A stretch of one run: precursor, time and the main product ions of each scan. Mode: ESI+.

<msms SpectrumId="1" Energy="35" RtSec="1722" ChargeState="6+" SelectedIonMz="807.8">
<mass_to_charge>1012.9 759.8 919.1 741.8 840.6 903.6 847.1 733.0 767.4 1120.8 1120.1 900.1 895.0 869.2</mass_to_charge>
<intensity>100 75 42 26 22 18 18 16 11 10 9 9 8 8</intensity>
</msms>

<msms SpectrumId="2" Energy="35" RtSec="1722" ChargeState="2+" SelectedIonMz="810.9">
<mass_to_charge>736.6 680.1 1164.5 788.1 722.7 1165.5 665.9 737.4 1221.6 1065.5 666.6 793.2 727.8 994.6</mass_to_charge>
<intensity>100 50 17 15 14 10 9 8 8 7 6 5 4 4</intensity>
</msms>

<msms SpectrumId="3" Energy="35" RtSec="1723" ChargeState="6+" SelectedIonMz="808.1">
<mass_to_charge>1013.2 760.0 919.2 1012.6 742.0 840.7 847.1 900.2 903.5 1120.5 685.4 602.8 767.3 904.3</mass_to_charge>
<intensity>100 94 66 52 40 33 30 25 23 22 19 14 13 11</intensity>
</msms>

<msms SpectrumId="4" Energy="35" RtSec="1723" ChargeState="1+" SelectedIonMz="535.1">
<mass_to_charge>359.2</mass_to_charge>
<intensity>100</intensity>
</msms>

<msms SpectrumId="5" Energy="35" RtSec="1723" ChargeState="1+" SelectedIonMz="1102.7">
<mass_to_charge>666.3 665.3 1084.6 648.4 1044.4 486.3 647.3 485.3 607.3 892.5 1083.7 608.4 971.5 339.3</mass_to_charge>
<intensity>100 91 45 30 26 25 24 19 15 14 11 8 8 7</intensity>
</msms>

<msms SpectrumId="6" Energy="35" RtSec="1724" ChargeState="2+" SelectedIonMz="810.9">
<mass_to_charge>736.6 680.1 1164.6 788.7 787.8 666.1 723.1 722.4 793.2 737.4 1065.5 1165.6 727.6 1221.5</mass_to_charge>
<intensity>100 52 16 13 10 10 10 8 8 8 8 7 6 6</intensity>
</msms>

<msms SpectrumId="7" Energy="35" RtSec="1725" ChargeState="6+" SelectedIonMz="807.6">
<mass_to_charge>1012.9 760.0 919.1 1120.6 840.8 741.8 903.5 900.1 846.9 685.5 904.2 767.3 742.5 1050.6</mass_to_charge>
<intensity>100 70 46 29 26 22 19 14 14 14 13 12 11 10</intensity>
</msms>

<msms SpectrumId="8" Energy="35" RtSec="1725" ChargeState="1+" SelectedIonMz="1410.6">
<mass_to_charge>1393.9</mass_to_charge>
<intensity>100</intensity>
</msms>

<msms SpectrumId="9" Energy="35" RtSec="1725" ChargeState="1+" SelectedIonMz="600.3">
<mass_to_charge>453.3 368.2 350.4 582.3</mass_to_charge>
<intensity>100 5 3 1</intensity>
</msms>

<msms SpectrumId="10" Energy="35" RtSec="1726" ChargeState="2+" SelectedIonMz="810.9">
<mass_to_charge>736.6 679.9 680.6 788.1 1164.6 722.7 666.2 1165.6 1221.5 793.5 737.6 1065.5 1222.5 728.3</mass_to_charge>
<intensity>100 34 19 19 15 12 11 11 9 7 6 6 5 5</intensity>
</msms>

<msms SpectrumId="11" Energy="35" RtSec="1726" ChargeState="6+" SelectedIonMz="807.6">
<mass_to_charge>1013.0 759.9 919.2 903.6 1120.7 741.8 840.7 767.3 846.8 742.4 685.5 847.6 900.0 629.1</mass_to_charge>
<intensity>100 60 58 22 21 20 20 19 19 16 15 14 11 8</intensity>
</msms>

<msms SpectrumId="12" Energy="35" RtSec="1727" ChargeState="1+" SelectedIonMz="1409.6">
<mass_to_charge>1101.7</mass_to_charge>
<intensity>100</intensity>
</msms>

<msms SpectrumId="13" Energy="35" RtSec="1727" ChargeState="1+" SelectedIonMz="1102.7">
<mass_to_charge>665.3 666.4 1084.6 485.4 647.3 648.3 1044.6 486.3 1083.6 892.5 1043.4 971.6 339.2 607.4</mass_to_charge>
<intensity>100 66 45 31 27 23 23 19 18 10 9 8 7 7</intensity>
</msms>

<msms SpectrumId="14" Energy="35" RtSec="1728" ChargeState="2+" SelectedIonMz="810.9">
<mass_to_charge>736.3 737.0 679.8 680.6 1164.5 788.1 1165.6 722.7 666.0 793.6 1065.6 801.7 1221.5 727.9</mass_to_charge>
<intensity>100 89 47 43 28 21 16 16 13 12 12 11 10 9</intensity>
</msms>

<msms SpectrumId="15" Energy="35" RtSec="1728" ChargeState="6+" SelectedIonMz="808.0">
<mass_to_charge>1012.9 759.9 919.1 847.0 903.6 840.6 742.0 1120.7 900.0 685.4 767.5 842.6 603.0 838.1</mass_to_charge>
<intensity>100 86 43 27 25 23 23 21 16 11 10 10 9 7</intensity>
</msms>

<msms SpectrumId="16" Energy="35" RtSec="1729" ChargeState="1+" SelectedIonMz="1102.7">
<mass_to_charge>666.3 665.3 1084.7 647.4 648.4 486.3 485.3 1044.4 1083.7 893.4 971.6 339.3 607.4 892.4</mass_to_charge>
<intensity>100 91 49 27 26 26 24 18 13 11 10 9 9 9</intensity>
</msms>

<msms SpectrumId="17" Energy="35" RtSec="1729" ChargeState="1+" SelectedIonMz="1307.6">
<mass_to_charge>813.3</mass_to_charge>
<intensity>100</intensity>
</msms>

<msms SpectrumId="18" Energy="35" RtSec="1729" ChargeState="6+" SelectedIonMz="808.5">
<mass_to_charge>760.1 1012.9 919.2 742.0 841.0 1013.7 903.7 847.1 919.9 1120.6 900.2 685.5 987.6 733.1</mass_to_charge>
<intensity>100 94 46 36 32 29 28 20 17 16 14 13 11 10</intensity>
</msms>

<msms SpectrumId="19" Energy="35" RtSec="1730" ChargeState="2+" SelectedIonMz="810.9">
<mass_to_charge>736.6 680.1 788.2 1164.7 666.2 722.7 737.5 681.0 1065.5 1165.6 1221.6 793.2 1222.6 801.8</mass_to_charge>
<intensity>100 48 17 15 13 12 11 9 7 7 6 6 6 4</intensity>
</msms>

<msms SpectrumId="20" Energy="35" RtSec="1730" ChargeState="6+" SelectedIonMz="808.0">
<mass_to_charge>1012.9 759.9 919.1 903.7 742.0 847.0 840.7 685.5 1120.4 900.1 838.0 733.1 790.5 696.4</mass_to_charge>
<intensity>100 92 53 34 32 26 19 17 15 15 12 9 7 6</intensity>
</msms>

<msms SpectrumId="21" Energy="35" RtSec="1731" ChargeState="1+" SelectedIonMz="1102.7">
<mass_to_charge>666.3 665.2 1084.7 647.3 1044.5 648.4 486.3 485.3 892.4 607.3 608.4 971.5 339.2 1083.7</mass_to_charge>
<intensity>100 86 45 34 29 29 24 20 15 11 9 9 9 8</intensity>
</msms>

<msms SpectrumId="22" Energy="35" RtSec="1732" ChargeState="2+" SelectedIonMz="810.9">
<mass_to_charge>736.4 737.0 680.1 1164.5 788.1 666.2 722.6 793.1 1165.6 1065.4 680.9 1221.6 727.9 1222.7</mass_to_charge>
<intensity>100 79 73 31 31 31 26 16 15 13 12 11 8 7</intensity>
</msms>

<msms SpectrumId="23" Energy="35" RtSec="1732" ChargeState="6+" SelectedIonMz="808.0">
<mass_to_charge>1012.9 759.9 919.1 840.7 903.6 741.9 767.4 685.6 1120.5 900.1 846.9 733.1 1072.7 838.3</mass_to_charge>
<intensity>100 65 40 23 21 18 18 16 16 14 14 10 10 7</intensity>
</msms>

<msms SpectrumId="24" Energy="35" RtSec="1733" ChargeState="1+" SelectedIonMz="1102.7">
<mass_to_charge>665.3 666.3 647.3 1084.6 485.3 1083.6 486.3 648.3 892.4 1043.5 1044.5 607.3 339.2 891.4</mass_to_charge>
<intensity>100 52 27 26 21 19 14 14 12 11 9 9 7 6</intensity>
</msms>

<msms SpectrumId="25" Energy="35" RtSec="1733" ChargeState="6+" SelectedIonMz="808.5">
<mass_to_charge>760.1 1012.8 1013.5 841.0 919.1 903.7 741.8 919.7 742.5 900.1 846.9 1121.1 685.4 1120.5</mass_to_charge>
<intensity>100 70 61 39 35 25 22 20 20 20 19 16 14 13</intensity>
</msms>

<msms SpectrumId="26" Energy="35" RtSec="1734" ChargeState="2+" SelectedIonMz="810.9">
<mass_to_charge>736.6 680.5 679.8 788.1 666.0 1164.5 722.7 737.4 1165.6 1221.6 793.2 1065.5 994.4 801.5</mass_to_charge>
<intensity>100 26 23 15 14 14 13 11 9 6 6 6 4 4</intensity>
</msms>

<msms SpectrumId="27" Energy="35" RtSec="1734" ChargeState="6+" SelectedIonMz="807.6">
<mass_to_charge>1012.9 759.9 919.1 847.1 840.7 903.6 741.9 1120.9 767.3 900.1 685.4 733.0 869.1 602.8</mass_to_charge>
<intensity>100 89 48 27 26 25 25 19 13 12 12 10 8 7</intensity>
</msms>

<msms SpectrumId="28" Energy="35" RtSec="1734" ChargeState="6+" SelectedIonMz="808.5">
<mass_to_charge>760.0 1012.8 919.3 1013.4 840.9 742.1 903.7 847.2 1120.9 685.5 900.5 733.1 767.5 987.7</mass_to_charge>
<intensity>100 65 60 57 31 31 27 26 26 25 14 12 12 10</intensity>
</msms>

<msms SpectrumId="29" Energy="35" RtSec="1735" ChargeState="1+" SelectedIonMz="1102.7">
<mass_to_charge>665.4 666.3 1084.5 647.4 1083.6 485.4 486.4 648.3 892.4 607.3 1043.4 1044.5 339.2 891.6</mass_to_charge>
<intensity>100 38 26 23 18 16 16 13 11 10 10 9 7 6</intensity>
</msms>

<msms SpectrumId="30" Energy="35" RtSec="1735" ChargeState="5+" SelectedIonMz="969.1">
<mass_to_charge>1120.7 742.0 685.5 733.0 1158.3 840.7 1012.9 676.5 1196.0 628.9 868.8 1482.7 1122.4 619.9</mass_to_charge>
<intensity>100 18 8 7 7 7 4 4 3 2 2 2 2 2</intensity>
</msms>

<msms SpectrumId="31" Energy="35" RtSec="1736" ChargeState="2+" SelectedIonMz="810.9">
<mass_to_charge>736.6 679.8 680.5 1164.5 788.1 666.1 722.7 1165.6 737.5 793.2 1065.5 1221.5 801.8 1222.6</mass_to_charge>
<intensity>100 27 24 18 18 14 13 10 10 8 8 7 5 4</intensity>
</msms>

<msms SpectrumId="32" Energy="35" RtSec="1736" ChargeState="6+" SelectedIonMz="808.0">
<mass_to_charge>1012.8 759.9 919.1 840.8 903.6 846.9 742.0 1120.4 767.3 900.4 685.5 733.1 899.7 602.9</mass_to_charge>
<intensity>100 84 51 37 29 29 28 22 15 13 12 11 10 7</intensity>
</msms>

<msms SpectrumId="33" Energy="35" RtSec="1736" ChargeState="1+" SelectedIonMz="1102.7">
<mass_to_charge>665.3 666.3 1084.7 647.3 485.3 648.3 1083.6 1043.4 486.3 1044.4 607.3 892.4 339.2 891.3</mass_to_charge>
<intensity>100 46 31 25 22 18 17 14 13 10 10 8 8 6</intensity>
</msms>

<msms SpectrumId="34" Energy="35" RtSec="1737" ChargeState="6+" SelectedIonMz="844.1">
<mass_to_charge>1085.6 895.3 814.4 991.7 741.8 972.8 685.5 951.8 903.5 877.9 1123.3 676.6 742.4 1072.4</mass_to_charge>
<intensity>100 92 75 37 33 29 25 19 19 17 16 15 13 13</intensity>
</msms>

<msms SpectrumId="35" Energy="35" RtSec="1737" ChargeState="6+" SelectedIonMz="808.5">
<mass_to_charge>1013.1 760.0 742.0 903.8 847.1 840.9 919.2 1120.6 685.6 900.2 767.3 602.8 838.3 790.6</mass_to_charge>
<intensity>100 78 33 32 29 28 25 17 16 12 11 10 10 8</intensity>
</msms>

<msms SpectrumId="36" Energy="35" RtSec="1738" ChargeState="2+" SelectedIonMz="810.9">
<mass_to_charge>736.6 680.1 788.1 1164.5 722.6 737.5 793.3 1165.5 1065.5 1221.6 665.9 666.6 727.6 1066.4</mass_to_charge>
<intensity>100 48 18 16 12 10 9 9 8 7 7 6 6 5</intensity>
</msms>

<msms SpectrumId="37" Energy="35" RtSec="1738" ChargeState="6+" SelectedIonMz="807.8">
<mass_to_charge>1013.0 760.0 919.2 903.6 847.1 840.7 741.8 1120.7 685.4 742.5 767.5 900.1 842.7 602.7</mass_to_charge>
<intensity>100 71 33 32 28 23 21 17 13 13 13 12 8 7</intensity>
</msms>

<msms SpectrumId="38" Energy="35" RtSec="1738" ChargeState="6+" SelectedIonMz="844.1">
<mass_to_charge>1085.6 895.2 814.5 991.9 685.5 741.9 1193.3 972.8 903.6 923.6 790.8 896.1 877.9 742.5</mass_to_charge>
<intensity>100 77 65 60 28 27 23 18 18 15 13 13 13 9</intensity>
</msms>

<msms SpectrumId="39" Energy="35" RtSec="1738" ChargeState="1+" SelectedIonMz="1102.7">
<mass_to_charge>665.3 666.3 1084.7 647.3 485.3 486.3 648.4 1083.6 1044.5 1043.4 892.4 607.4 971.5 970.8</mass_to_charge>
<intensity>100 56 39 29 24 21 19 18 14 10 9 7 7 6</intensity>
</msms>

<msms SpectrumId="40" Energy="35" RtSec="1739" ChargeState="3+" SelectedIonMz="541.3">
<mass_to_charge>736.8 737.5 491.5 509.9 525.9 680.2 583.2 498.3 681.1 405.2 453.9 1222.6 456.2 1066.4</mass_to_charge>
<intensity>100 17 13 7 7 6 3 2 2 2 2 1 1 1</intensity>
</msms>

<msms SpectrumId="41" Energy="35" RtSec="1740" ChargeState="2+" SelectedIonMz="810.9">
<mass_to_charge>736.6 679.8 680.6 1164.6 666.1 737.5 722.6 787.9 788.5 1221.6 1165.6 1065.5 1222.6 792.8</mass_to_charge>
<intensity>100 34 24 21 15 14 12 12 11 8 8 6 5 5</intensity>
</msms>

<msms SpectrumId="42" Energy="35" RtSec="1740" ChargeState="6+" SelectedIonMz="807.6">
<mass_to_charge>1013.0 759.9 919.2 742.0 847.1 840.8 685.3 900.1 1120.9 903.4 733.0 904.2 767.4 602.7</mass_to_charge>
<intensity>100 63 49 32 26 23 18 18 18 14 12 12 11 8</intensity>
</msms>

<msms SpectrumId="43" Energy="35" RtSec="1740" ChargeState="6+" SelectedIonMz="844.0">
<mass_to_charge>895.2 814.5 1085.7 992.1 742.1 685.6 1193.1 951.8 972.8 903.5 877.8 733.0 910.9 923.5</mass_to_charge>
<intensity>100 80 69 57 48 24 20 19 17 15 14 14 11 11</intensity>
</msms>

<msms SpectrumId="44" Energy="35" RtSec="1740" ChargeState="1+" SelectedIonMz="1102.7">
<mass_to_charge>666.4 665.3 1084.4 648.3 1044.5 486.3 647.4 485.3 892.5 893.5 487.3 339.2 607.3 633.4</mass_to_charge>
<intensity>100 65 47 27 25 21 18 15 11 10 9 8 7 6</intensity>
</msms>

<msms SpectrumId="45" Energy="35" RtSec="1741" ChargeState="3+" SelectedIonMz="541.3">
<mass_to_charge>736.9 510.0 491.7 525.7 680.3 498.2 482.5 626.4 995.5 498.9</mass_to_charge>
<intensity>100 13 11 8 3 3 1 1 1 1</intensity>
</msms>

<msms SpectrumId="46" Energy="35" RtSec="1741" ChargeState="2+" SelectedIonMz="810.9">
<mass_to_charge>736.3 680.2 737.0 788.1 1164.5 666.0 722.7 1165.5 1221.6 1065.5 793.7 1222.7 801.6 793.0</mass_to_charge>
<intensity>100 95 83 32 30 22 19 18 13 12 11 8 7 6</intensity>
</msms>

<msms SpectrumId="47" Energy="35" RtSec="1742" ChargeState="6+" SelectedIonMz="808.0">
<mass_to_charge>1012.8 760.0 847.1 919.1 1120.6 900.1 903.4 742.0 767.3 790.6 840.6 685.4 733.1 904.2</mass_to_charge>
<intensity>100 85 30 28 27 25 20 19 13 13 12 9 9 8</intensity>
</msms>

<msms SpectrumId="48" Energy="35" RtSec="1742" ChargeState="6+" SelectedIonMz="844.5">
<mass_to_charge>895.3 1085.7 814.5 992.0 742.1 685.6 923.6 903.6 972.6 1193.3 790.7 877.7 676.5 952.2</mass_to_charge>
<intensity>100 98 91 69 55 25 25 20 19 17 17 17 16 13</intensity>
</msms>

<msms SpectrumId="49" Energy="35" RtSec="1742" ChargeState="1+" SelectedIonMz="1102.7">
<mass_to_charge>665.3 666.3 1084.7 647.2 648.3 485.3 486.3 1044.6 1083.8 971.5 607.2 608.3 1043.8 339.1</mass_to_charge>
<intensity>100 99 53 36 33 30 27 27 15 13 12 12 10 10</intensity>
</msms>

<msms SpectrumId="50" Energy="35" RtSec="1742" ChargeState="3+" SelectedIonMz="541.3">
<mass_to_charge>736.8 491.6 509.9 737.5 525.9 680.2 497.8 482.2 525.0 498.4 475.1 453.9</mass_to_charge>
<intensity>100 15 10 8 8 5 2 2 2 2 1 1</intensity>
</msms>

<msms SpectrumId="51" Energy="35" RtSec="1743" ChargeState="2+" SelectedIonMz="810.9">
<mass_to_charge>736.3 737.0 679.8 680.5 788.0 1164.6 666.1 722.6 1165.6 1065.5 1221.5 793.3 994.5 727.8</mass_to_charge>
<intensity>100 78 49 41 25 24 21 19 14 12 10 9 8 7</intensity>
</msms>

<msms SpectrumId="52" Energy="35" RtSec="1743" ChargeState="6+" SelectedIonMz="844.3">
<mass_to_charge>895.3 1085.6 814.3 991.8 741.9 972.8 903.6 923.5 910.6 685.3 951.7 877.7 733.1 1192.9</mass_to_charge>
<intensity>100 91 63 57 50 25 21 19 16 16 15 14 12 12</intensity>
</msms>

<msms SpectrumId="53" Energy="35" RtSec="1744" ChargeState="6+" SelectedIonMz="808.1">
<mass_to_charge>1012.9 760.0 919.4 847.1 840.8 742.0 1121.0 904.1 918.7 685.4 900.0 903.3 869.1 767.2</mass_to_charge>
<intensity>100 79 35 29 28 23 19 17 17 14 12 11 9 8</intensity>
</msms>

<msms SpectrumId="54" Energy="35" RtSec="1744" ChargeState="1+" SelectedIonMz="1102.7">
<mass_to_charge>665.3 666.4 1084.7 648.4 647.3 486.3 1044.5 485.3 1083.8 892.4 607.3 608.3 487.4 1043.6</mass_to_charge>
<intensity>100 90 36 29 26 23 23 19 17 12 11 9 8 7</intensity>
</msms>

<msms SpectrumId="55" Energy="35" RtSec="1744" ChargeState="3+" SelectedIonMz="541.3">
<mass_to_charge>736.7 491.6 509.9 737.5 525.9 497.9 680.3 583.0 482.3 405.1 498.5 626.3 627.4 533.6</mass_to_charge>
<intensity>100 9 8 7 6 3 3 2 2 2 2 1 1 1</intensity>
</msms>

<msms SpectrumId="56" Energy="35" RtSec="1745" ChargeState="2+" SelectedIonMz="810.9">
<mass_to_charge>736.4 680.1 737.0 788.1 1164.6 666.1 722.6 1165.6 1065.5 793.2 1221.6 1222.6 681.0 728.0</mass_to_charge>
<intensity>100 93 78 37 36 21 21 18 15 13 13 11 10 8</intensity>
</msms>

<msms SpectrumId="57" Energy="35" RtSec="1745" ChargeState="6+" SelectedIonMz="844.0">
<mass_to_charge>895.2 1085.6 814.5 991.8 741.7 903.5 742.4 877.7 685.4 972.7 951.7 1072.3 1193.2 910.9</mass_to_charge>
<intensity>100 90 84 55 47 26 24 24 22 20 20 16 15 13</intensity>
</msms>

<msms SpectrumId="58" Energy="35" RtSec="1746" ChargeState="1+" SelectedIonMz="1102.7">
<mass_to_charge>666.3 665.3 1084.6 648.3 647.3 485.3 486.3 1044.6 1083.8 1043.9 892.4 608.5 971.5 893.4</mass_to_charge>
<intensity>100 100 51 36 31 26 22 18 17 13 13 11 10 9</intensity>
</msms>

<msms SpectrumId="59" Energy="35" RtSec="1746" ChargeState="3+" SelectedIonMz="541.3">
<mass_to_charge>736.9 491.6 525.7 510.0 680.3 498.0 482.2 533.4</mass_to_charge>
<intensity>100 12 8 8 5 4 2 1</intensity>
</msms>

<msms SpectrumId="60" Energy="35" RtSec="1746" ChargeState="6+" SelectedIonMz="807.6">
<mass_to_charge>1013.0 760.0 919.3 847.0 903.7 840.7 1120.7 685.5 900.3 741.9 838.1 742.5 718.4 602.8</mass_to_charge>
<intensity>100 68 53 25 23 22 19 18 16 15 13 13 8 8</intensity>
</msms>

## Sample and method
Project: Comparison of leaf metabolites among spinach varieties 2
